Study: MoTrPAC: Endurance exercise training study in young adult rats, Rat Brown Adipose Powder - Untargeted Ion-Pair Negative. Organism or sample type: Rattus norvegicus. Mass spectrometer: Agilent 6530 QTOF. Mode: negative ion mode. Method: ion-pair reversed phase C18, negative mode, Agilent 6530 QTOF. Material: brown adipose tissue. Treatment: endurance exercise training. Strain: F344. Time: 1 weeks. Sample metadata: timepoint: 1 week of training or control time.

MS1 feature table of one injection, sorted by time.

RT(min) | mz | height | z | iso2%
14.53 | 1052.003 | 2.8e3 | - | -
14.53 | 1041.995 | 2.3e3 | - | -
14.55 | 1044.295 | 9.2e3 | 1 | 20
14.55 | 388.231 | 7.7e3 | - | -
14.55 | 291.186 | 4.2e3 | - | -
14.55 | 489.350 | 4.1e3 | - | -
14.55 | 494.276 | 3.8e3 | - | -
14.55 | 501.301 | 2.7e3 | - | -
14.55 | 1120.002 | 2.5e3 | - | -
14.55 | 1040.001 | 2.1e3 | - | -
14.55 | 1021.001 | 2.1e3 | - | -
14.55 | 619.053 | 2.0e3 | - | -
14.56 | 498.327 | 4.4e3 | 1 | -
14.56 | 295.218 | 3.2e3 | - | -
14.56 | 756.222 | 3.1e3 | - | -
14.56 | 841.198 | 3.0e3 | - | -
14.56 | 671.250 | 2.8e3 | - | -
14.56 | 1066.274 | 2.7e3 | 1 | -
14.56 | 977.990 | 2.2e3 | - | -
14.58 | 611.360 | 4.9e3 | 1 | -
14.58 | 581.314 | 3.2e3 | - | -
14.58 | 1160.920 | 2.9e3 | - | -
14.58 | 1100.000 | 2.5e3 | - | -
14.58 | 991.982 | 2.3e3 | - | -
14.58 | 974.258 | 2.2e3 | - | -
14.60 | 853.186 | 9.3e3 | 1 | -
14.60 | 938.159 | 6.4e3 | 1 | -
14.60 | 1023.135 | 4.8e3 | - | -
14.60 | 283.229 | 4.3e3 | - | -
14.60 | 1193.074 | 3.7e3 | - | -
14.60 | 283.253 | 2.8e3 | - | -
14.60 | 1184.006 | 2.7e3 | - | -
14.60 | 395.134 | 2.2e3 | - | -
14.61 | 905.983 | 7.5e3 | - | -
14.61 | 529.315 | 6.2e3 | 1 | -
14.63 | 227.196 | 4.9e3 | - | -
14.63 | 1188.030 | 2.2e3 | - | -
14.64 | 505.334 | 7.2e3 | - | -
14.64 | 544.358 | 5.1e3 | - | -
14.64 | 844.929 | 4.6e3 | - | -
14.64 | 613.308 | 3.6e3 | - | -
14.64 | 374.156 | 3.0e3 | - | -
14.64 | 767.432 | 2.7e3 | - | -
14.66 | 293.173 | 8.7e3 | - | -
14.66 | 985.209 | 7.2e3 | 1 | -
14.66 | 557.416 | 6.5e3 | - | -
14.66 | 303.160 | 4.6e3 | - | -
14.66 | 554.443 | 2.8e3 | - | -
14.66 | 611.367 | 2.8e3 | - | -
14.66 | 1142.018 | 2.1e3 | 1 | -
14.66 | 297.237 | 2.1e3 | - | -
14.68 | 979.998 | 7.9e3 | - | -
14.68 | 314.163 | 7.1e3 | - | -
14.68 | 990.973 | 5.2e3 | - | -
14.68 | 323.167 | 4.5e3 | - | -
14.68 | 1155.168 | 3.8e3 | 1 | 39
14.68 | 1164.015 | 2.9e3 | - | -
14.68 | 572.302 | 2.2e3 | - | -
14.68 | 992.002 | 2.1e3 | - | -
14.69 | 199.166 | 9.6e3 | - | -
14.69 | 900.242 | 9.5e3 | 1 | 22
14.69 | 393.164 | 9.1e3 | 1 | -
14.69 | 808.581 | 8.2e3 | - | -
14.69 | 734.399 | 5.9e3 | - | -
14.69 | 1000.286 | 4.8e3 | 1 | -
14.69 | 1075.956 | 4.5e3 | - | -
14.69 | 1020.310 | 4.3e3 | 1 | -
14.69 | 752.480 | 2.9e3 | - | -
14.69 | 906.991 | 2.8e3 | 1 | -
14.69 | 1064.439 | 2.6e3 | 1 | -
14.69 | 569.261 | 2.5e3 | - | -
14.69 | 810.574 | 2.5e3 | - | -
14.69 | 817.264 | 2.1e3 | - | -
14.71 | 398.139 | 5.3e3 | - | -
14.71 | 603.296 | 3.8e3 | - | -
14.71 | 475.333 | 3.1e3 | - | -
14.71 | 551.303 | 2.3e3 | - | -
14.71 | 602.321 | 2.0e3 | - | -
14.73 | 474.344 | 4.3e3 | - | -
14.73 | 1180.031 | 2.2e3 | - | -
14.74 | 643.278 | 5.9e3 | - | -
14.74 | 932.450 | 2.7e3 | - | -
14.78 | 959.200 | 9.2e3 | - | -
14.78 | 1044.176 | 6.9e3 | - | -
14.78 | 701.293 | 5.2e3 | - | -
14.78 | 579.306 | 4.3e3 | - | -
14.78 | 441.253 | 3.6e3 | - | -
14.79 | 653.245 | 5.5e3 | - | -
14.79 | 656.831 | 5.5e3 | - | -
14.79 | 826.787 | 4.0e3 | - | -
14.79 | 489.366 | 3.8e3 | 1 | -
14.79 | 568.354 | 3.2e3 | 1 | -
14.79 | 911.764 | 3.0e3 | - | -
14.79 | 1038.020 | 2.1e3 | - | -
14.81 | 555.274 | 1.1e4 | - | -
14.81 | 765.244 | 8.0e3 | 1 | -
14.81 | 850.222 | 6.9e3 | - | -
14.81 | 741.809 | 5.9e3 | - | -
14.81 | 496.312 | 5.6e3 | 1 | -
14.81 | 522.303 | 4.6e3 | - | -
